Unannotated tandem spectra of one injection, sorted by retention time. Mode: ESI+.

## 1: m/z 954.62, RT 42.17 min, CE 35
457.05 999
918.51 752
515.46 673
335.32 626
595.59 474
894.28 364
867.47 342

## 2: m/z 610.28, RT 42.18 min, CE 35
449.22 999
398.24 967
448.24 615
397.23 590
578.27 320
195.07 194
437.14 119
366.20 115
436.20 108
236.17 94
369.15 85
365.28 76
196.22 73
368.19 67
577.37 51
592.28 34
593.18 33
434.28 31
405.30 31

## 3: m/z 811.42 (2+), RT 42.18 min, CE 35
736.99 999
680.38 736
788.48 225
1165.55 184
722.81 166
666.19 143
1164.44 120
736.32 117
793.48 75
727.98 74
1222.60 70
1066.46 70
737.89 61
1166.60 58
1065.38 52
667.05 48
723.54 46
995.47 43
801.81 38
1223.55 38
456.43 35
1221.70 30

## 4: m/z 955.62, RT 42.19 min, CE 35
536.65 999
857.51 763
613.47 558
676.12 415
577.93 362
615.09 300
530.52 271
782.51 258
909.44 208
789.49 175

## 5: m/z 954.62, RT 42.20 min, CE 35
613.66 999
935.94 417
517.27 411
810.52 253
911.62 146
489.29 113
813.59 81

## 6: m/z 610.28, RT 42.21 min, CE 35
448.21 999
449.23 961
398.21 924
397.18 828
578.34 306
195.14 183
365.26 133
366.22 130
577.27 124
437.22 119
436.17 114
368.16 108
236.16 95
369.25 82
196.22 53
592.27 44
237.31 40
174.24 39
435.29 32

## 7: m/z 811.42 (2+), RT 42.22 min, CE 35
736.77 999
680.37 655
737.48 318
788.52 201
722.93 198
1165.48 198
793.57 112
1164.52 107
666.14 107
1222.56 89
1066.46 74
728.20 60
1065.55 56
1166.58 55
666.85 48
802.05 42
995.43 40
1223.54 39
1067.58 34
308.22 33
794.54 31
1221.58 31

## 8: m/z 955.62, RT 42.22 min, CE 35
614.63 999
345.58 959
349.34 886
614.03 606
370.14 543
936.29 537
924.61 490
359.21 466
659.23 416
799.16 399
938.27 398
761.67 179
774.71 140

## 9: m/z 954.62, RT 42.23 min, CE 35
613.43 999
595.72 859
807.13 654
630.59 560
539.25 286

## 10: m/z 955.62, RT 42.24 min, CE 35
420.30 999
614.81 842
884.96 715
767.34 525
595.53 366
374.71 309
596.30 285
648.38 263
895.52 241
388.25 161

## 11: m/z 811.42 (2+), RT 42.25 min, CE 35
736.83 999
680.15 440
737.53 224
788.45 224
722.93 161
680.84 152
1165.49 147
666.14 128
1164.48 83
793.36 67
1222.51 64
794.21 57
1065.48 53
727.77 52
1066.51 52
667.00 46
1166.59 45
728.59 34

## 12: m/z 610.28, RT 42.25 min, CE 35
449.21 999
398.20 929
448.21 799
397.18 750
578.25 320
195.15 166
437.11 135
436.15 133
366.28 108
236.16 97
369.14 95
577.24 95
365.21 88
368.24 78
196.19 72
592.14 45
174.21 45
593.17 42
237.28 39
381.24 30
434.19 30

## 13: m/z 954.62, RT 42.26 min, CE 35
505.84 999
868.06 534
595.15 428
908.08 364
613.40 328
813.23 172

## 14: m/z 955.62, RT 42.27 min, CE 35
759.04 999
793.47 450
613.93 450
476.29 359
596.36 359
363.49 343
448.53 268
674.25 74

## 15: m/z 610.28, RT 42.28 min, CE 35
398.23 999
449.16 953
448.15 888
397.23 782
578.28 370
195.22 201
366.27 151
437.21 121
577.25 109
436.26 102
365.23 99
368.24 97
236.18 93
369.18 92
196.27 58
435.46 47
593.28 42
592.27 41
380.18 41
174.09 35

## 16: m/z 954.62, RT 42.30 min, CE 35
613.42 999
792.66 640
360.10 565
628.26 394
878.57 195
491.81 176
807.38 77

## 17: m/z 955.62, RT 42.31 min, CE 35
784.22 999
911.42 844
614.62 521
613.81 501
596.53 501
574.54 439
590.98 435
520.44 418
758.45 181
666.18 158

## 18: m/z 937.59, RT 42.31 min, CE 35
779.22 999
919.36 638
898.47 444
813.42 369
877.73 344
799.39 172

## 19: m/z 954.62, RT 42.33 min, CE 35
931.00 999
811.51 770
909.11 686
698.56 569
936.79 512
613.44 218

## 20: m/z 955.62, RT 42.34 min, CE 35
614.46 999
625.23 944
549.37 785
815.68 733
893.34 680
792.42 580
336.16 547
647.45 381
786.32 204
412.41 172

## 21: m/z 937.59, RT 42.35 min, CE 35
659.24 999
909.30 808
775.08 724
582.42 724
865.20 595
365.56 526
774.31 412
530.71 189
669.41 99

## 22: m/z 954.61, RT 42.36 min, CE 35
910.14 999
613.63 834
878.33 400
495.42 286
937.49 232
335.50 153
799.63 137

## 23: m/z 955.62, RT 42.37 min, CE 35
592.67 999
614.09 348
897.78 220
596.30 131
937.58 74

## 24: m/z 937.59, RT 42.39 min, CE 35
304.07 999
467.45 405

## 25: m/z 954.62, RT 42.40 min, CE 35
890.10 999
939.00 815
335.19 545
756.46 523
771.56 264

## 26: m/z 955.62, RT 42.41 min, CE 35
614.20 999
937.59 760
531.18 597
722.08 593
348.40 332
317.27 312
811.71 191
743.29 131

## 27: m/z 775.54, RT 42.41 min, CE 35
613.40 999
757.49 287
739.41 195
721.36 158
611.30 91
363.43 82
756.82 79
629.37 69
697.41 69
702.01 53
369.09 48
265.29 48
758.43 48
479.23 47
593.07 44
703.48 38
636.30 36
661.47 33
557.49 33
235.23 32
254.06 31

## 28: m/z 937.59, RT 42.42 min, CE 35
900.91 999
658.79 958
683.29 728
798.77 640
893.67 442
558.68 325
707.57 308
468.70 130
681.85 117

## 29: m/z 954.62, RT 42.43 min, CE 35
698.35 999
413.36 895
677.24 510
315.25 440
808.91 326
588.31 279
613.83 230
557.31 189
746.57 163

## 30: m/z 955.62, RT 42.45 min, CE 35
758.16 999
614.67 670
874.53 488
614.01 431
882.04 318
608.14 304
486.87 77
335.46 64

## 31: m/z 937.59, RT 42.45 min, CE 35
475.26 999
789.13 955
595.23 804
657.00 740
711.66 726
880.04 574
902.74 432

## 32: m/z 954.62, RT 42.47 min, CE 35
613.16 999
595.48 525
936.79 223
483.12 185
816.71 146
491.37 128

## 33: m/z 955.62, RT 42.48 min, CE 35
614.31 999
813.31 592
765.32 351
499.19 293
923.80 194
937.70 177
910.47 138
809.23 97
493.06 86

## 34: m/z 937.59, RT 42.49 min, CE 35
884.10 999
910.65 287
601.32 90
917.48 84

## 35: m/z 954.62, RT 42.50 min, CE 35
613.83 999
361.53 412
613.21 330
503.17 266
437.31 240
938.65 177
595.77 140

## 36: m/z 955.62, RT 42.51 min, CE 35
614.50 999
613.18 846
518.63 309
571.20 291
939.00 255
395.44 228
744.56 186
681.53 184
404.40 96
558.58 89

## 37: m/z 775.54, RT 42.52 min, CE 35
613.46 999
757.43 413
721.39 253
739.53 168
655.39 90
697.71 74
703.72 72
405.33 69
616.68 48
497.15 45
713.44 44
237.49 42
611.50 40
691.25 37
311.25 37
531.40 35
607.72 34
461.29 31
529.69 30
565.59 30

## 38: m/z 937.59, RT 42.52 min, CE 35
681.52 999
672.51 893
709.68 693
857.39 644
877.06 591
760.23 503
724.10 500

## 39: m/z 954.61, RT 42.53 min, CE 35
606.46 999
543.51 765
415.22 427
913.34 424
613.48 317
743.36 222
648.00 221
936.80 103

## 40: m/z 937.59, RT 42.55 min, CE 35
363.30 999
430.33 974
435.23 380
442.26 303
431.24 146
875.73 117

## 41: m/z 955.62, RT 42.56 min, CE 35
909.84 999
859.69 987
762.29 847
715.21 537
522.70 524
613.13 229
539.40 176
469.47 175
937.91 129

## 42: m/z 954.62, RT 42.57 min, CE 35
808.13 999
347.26 303
613.68 303
936.55 197
508.17 185
465.35 132

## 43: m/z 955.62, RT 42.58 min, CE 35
614.69 999
678.07 440

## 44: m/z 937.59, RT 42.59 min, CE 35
329.52 999
595.35 399

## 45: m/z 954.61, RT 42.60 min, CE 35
689.46 999
731.04 260
880.91 220
826.52 182
281.24 168
333.06 155

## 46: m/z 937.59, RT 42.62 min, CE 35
577.07 999

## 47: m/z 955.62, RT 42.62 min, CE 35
279.69 999
341.19 840
613.66 821
344.23 716
596.37 498
895.01 373

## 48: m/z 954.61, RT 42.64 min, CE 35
613.51 999
757.42 607
524.69 482

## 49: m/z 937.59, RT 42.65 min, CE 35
613.56 999
901.66 837
655.29 808
685.38 498
333.34 403
760.24 319

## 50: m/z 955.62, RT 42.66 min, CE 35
614.27 999
937.73 274
762.67 219

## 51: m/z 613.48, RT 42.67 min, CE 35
595.37 999
521.40 427
539.51 270
503.41 238
335.35 124
557.42 122
337.27 107
489.42 101
529.35 92
461.41 73
333.27 70
577.46 67
543.41 65
475.31 63
259.28 61
511.34 61
451.43 58
317.31 53
341.15 53
369.36 50
411.36 50
199.32 50

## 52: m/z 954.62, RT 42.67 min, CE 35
909.74 999
595.25 647
860.69 594
337.35 305
834.22 260
491.25 197
775.29 197

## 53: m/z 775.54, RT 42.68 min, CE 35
613.45 999
757.24 356
721.38 267
739.41 165
697.54 104
645.15 75
703.55 73
611.43 51
333.43 42
571.65 37
595.35 34
577.36 33
543.49 33
655.67 32
489.45 31
615.75 31

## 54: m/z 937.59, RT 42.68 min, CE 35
658.61 999
919.72 604
771.51 498
661.06 268
372.55 173

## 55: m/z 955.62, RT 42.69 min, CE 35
613.89 999
678.78 554
911.68 315
614.57 268
335.47 253
808.33 131

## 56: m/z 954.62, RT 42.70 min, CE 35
613.65 999
582.32 342
772.38 256
612.65 239
835.57 211

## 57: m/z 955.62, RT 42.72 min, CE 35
614.40 999

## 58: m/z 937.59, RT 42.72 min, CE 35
920.15 999
431.18 571
407.05 372
485.31 318
878.24 263

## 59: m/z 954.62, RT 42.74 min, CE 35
530.41 999
505.09 343
854.39 298

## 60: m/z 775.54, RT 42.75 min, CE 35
613.40 999
757.13 266
739.30 158
697.34 77
703.47 71
721.04 70
721.65 68
611.29 57
405.21 47
679.22 40

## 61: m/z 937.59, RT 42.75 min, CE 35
538.26 999
856.02 581
435.26 557
901.39 343
772.11 337
827.45 167

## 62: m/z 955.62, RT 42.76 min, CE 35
333.38 999
614.72 846
596.82 623

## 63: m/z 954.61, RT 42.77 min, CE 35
726.33 999
884.39 838
936.53 796
620.48 419
807.34 202
398.30 174

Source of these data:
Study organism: Spinacia oleracea
Acquired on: LTQ-FT (Thermo Fisher Scientific)
Sample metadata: tissue: leaf; cultivar: Nihon; organism: Spinacia oleracea
Data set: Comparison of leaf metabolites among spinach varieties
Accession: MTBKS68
